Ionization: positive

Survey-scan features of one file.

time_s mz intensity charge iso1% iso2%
114 259.028 2.1e1 - - -
114 113.968 4.6e1 - - -
114 169.009 3.7e1 - - -
115 247.126 3.6e1 - - -
115 170.045 3.5e1 - - -
115 189.120 2.6e1 - - -
116 141.957 3.4e1 - - -
116 128.950 2.1e1 - - -
116 121.067 1.9e1 - - -
117 449.194 1.7e1 - - -
118 133.107 7.1e1 - - -
118 349.059 5.0e1 - - -
118 462.222 4.4e1 - - -
118 447.171 1.1e1 - - -
119 219.128 3.2e1 - - -
120 247.119 2.9e1 - - -
120 233.141 4.6e1 - - -
121 114.972 1.2e1 - - -
123 288.189 2.6e1 - - -
123 134.107 1.4e1 - - -
125 253.106 1.2e1 - - -
125 111.025 1.5e1 - - -
126 241.150 3.1e1 - - -
126 133.105 1.7e1 - - -
126 158.001 2.9e1 - - -
126 171.116 1.4e1 - - -
126 288.186 1.3e1 - - -
127 347.095 1.8e1 - - -
127 348.056 1.2e1 - - -
127 114.973 1.2e1 - - -
127 113.967 4.8e1 - - -
129 102.018 1.7e1 - - -
129 186.950 1.4e1 - - -
129 478.074 3.0e1 - - -
129 348.119 1.1e1 - - -
130 203.135 3.3e1 - - -
130 123.042 1.7e1 - - -
130 261.134 7.0e1 1 25 -
131 221.084 2.5e1 - - -
132 241.154 2.0e1 - - -
133 150.056 1.7e1 - - -
134 269.103 4.7e1 - - -
135 358.195 2.8e1 - - -
136 296.111 3.7e1 - - -
136 160.080 2.9e1 - - -
136 151.097 2.4e1 - - -
136 186.954 1.7e1 - - -
136 117.937 1.1e1 - - -
138 538.089 3.4e1 - - -
138 111.985 1.4e1 - - -
138 303.133 3.4e1 - - -
138 268.088 1.4e1 - - -
140 112.961 1.2e1 - - -
141 139.036 2.0e1 - - -
142 374.086 4.2e1 - - -
142 114.973 1.3e1 - - -
142 186.958 2.2e1 - - -
142 314.161 1.9e1 - - -
143 113.968 5.5e1 - - -
143 459.176 2.3e1 - - -
143 179.046 2.2e1 - - -
144 111.026 1.8e1 - - -
144 460.194 1.3e1 - - -
145 328.182 5.4e1 - - -
145 321.083 5.2e1 - - -
146 130.013 1.4e1 - - -
146 111.987 1.2e1 - - -
146 187.053 2.5e1 - - -
146 114.974 1.2e1 - - -
147 169.049 4.0e1 - - -
148 112.966 1.3e1 - - -
148 102.015 1.6e1 - - -
149 215.135 1.8e1 - - -
149 141.959 4.2e1 - - -
149 288.183 2.7e1 - - -
150 116.074 5.9e1 - - -
150 158.007 2.7e1 - - -
151 180.095 1.4e1 - - -
152 319.128 1.7e1 - - -
153 107.054 3.7e1 - - -
153 103.060 6.4e1 - - -
153 168.084 2.3e1 - - -
155 379.148 3.5e1 - - -
155 137.062 2.4e1 - - -
155 158.962 7.4e1 - - -
156 311.102 6.0e1 - - -
157 186.951 1.7e1 - - -
157 130.008 1.2e1 - - -
157 398.129 1.5e1 - - -
158 169.048 3.6e1 - - -
159 384.095 7.0e1 - - -
159 130.969 4.9e1 - - -
159 227.099 3.1e1 - - -
159 111.026 1.7e1 - - -
159 123.048 1.3e1 - - -
159 145.931 1.1e1 - - -
160 382.159 2.8e1 - - -
160 171.065 2.2e1 - - -
160 355.072 1.7e1 - - -
160 114.974 1.2e1 - - -
160 130.012 1.2e1 - - -
160 613.210 2.1e1 - - -
161 391.201 2.2e1 - - -
162 128.954 3.8e1 - - -
162 222.115 1.9e1 - - -
163 202.106 4.7e1 - - -
164 494.202 2.2e1 - - -
164 116.074 1.2e1 - - -
164 141.960 4.3e1 - - -
164 331.181 2.3e1 - - -
165 279.120 6.7e1 - - -
165 447.112 2.1e1 - - -
165 111.988 1.2e1 - - -
166 158.082 2.4e1 - - -
166 166.087 1.4e1 - - -
166 259.034 3.8e1 - - -
166 158.000 3.3e1 - - -
166 330.982 2.8e1 - - -
167 404.128 3.9e1 - - -
167 143.117 1.4e1 - - -
167 141.964 3.8e1 - - -
167 159.031 2.3e1 - - -
167 112.083 1.1e1 - - -
168 120.085 1.1e1 - - -
169 112.961 1.5e1 - - -
170 159.026 2.1e1 - - -
170 130.014 1.3e1 - - -
171 259.033 5.9e1 - - -
171 186.959 2.4e1 - - -
171 102.019 1.3e1 - - -
172 189.121 4.3e1 - - -
173 128.957 4.4e1 - - -
174 347.175 1.6e1 - - -
174 235.137 6.5e1 - - -
174 179.126 2.2e1 - - -
174 433.191 1.2e1 - - -
176 350.044 4.8e1 - - -
176 335.093 4.4e1 - - -
177 116.073 1.1e1 - - -
177 158.004 3.7e1 - - -
178 128.953 4.4e1 - - -
178 332.195 3.3e1 - - -
178 115.968 1.1e1 - - -
179 229.149 3.9e1 - - -
179 145.931 1.2e1 - - -
179 229.156 2.3e1 - - -
179 117.939 1.1e1 - - -
180 111.022 2.1e1 - - -
180 499.074 2.9e1 - - -
181 320.167 1.5e1 - - -
181 332.165 1.5e1 - - -
182 298.083 6.1e1 - - -
182 110.021 1.1e1 - - -
183 102.017 1.8e1 - - -
183 302.194 5.1e1 - - -
184 206.041 2.9e1 - - -
185 130.011 1.5e1 - - -
185 253.111 7.0e1 - - -
185 113.970 5.1e1 - - -
185 116.078 1.3e1 - - -
187 130.969 5.0e1 - - -
188 265.146 5.5e1 - - -
188 332.170 3.6e1 - - -
189 130.010 1.6e1 - - -
189 145.933 1.3e1 - - -
190 288.181 2.0e1 - - -
191 102.021 1.3e1 - - -
191 518.235 1.1e1 - - -
192 221.088 1.9e1 - - -
192 574.202 1.8e1 - - -
192 146.064 5.9e1 - - -
193 406.101 5.1e1 - - -
193 207.061 3.5e1 - - -
194 304.176 1.3e1 - - -
194 395.156 1.1e1 - - -
194 267.126 5.7e1 - - -
195 113.968 5.8e1 - - -
195 102.017 1.6e1 - - -
196 158.005 3.1e1 - - -
197 111.024 2.0e1 - - -
197 145.929 1.1e1 - - -
197 158.002 3.3e1 - - -
198 277.108 4.9e1 - - -
198 374.210 4.7e1 - - -
199 102.015 1.6e1 - - -
201 186.953 2.4e1 - - -
202 190.045 3.9e1 - - -
202 916.159 3.7e1 - - -
203 581.106 1.6e1 - - -
203 389.211 2.8e1 - - -
204 156.960 1.1e1 - - -
204 599.125 2.5e1 - - -
204 259.102 2.4e1 - - -
205 111.021 2.0e1 - - -
205 568.073 2.0e1 - - -
206 395.112 2.1e1 - - -
206 341.131 1.5e1 - - -
207 147.042 4.4e1 - - -
207 193.088 1.8e1 - - -
207 147.046 5.0e1 - - -
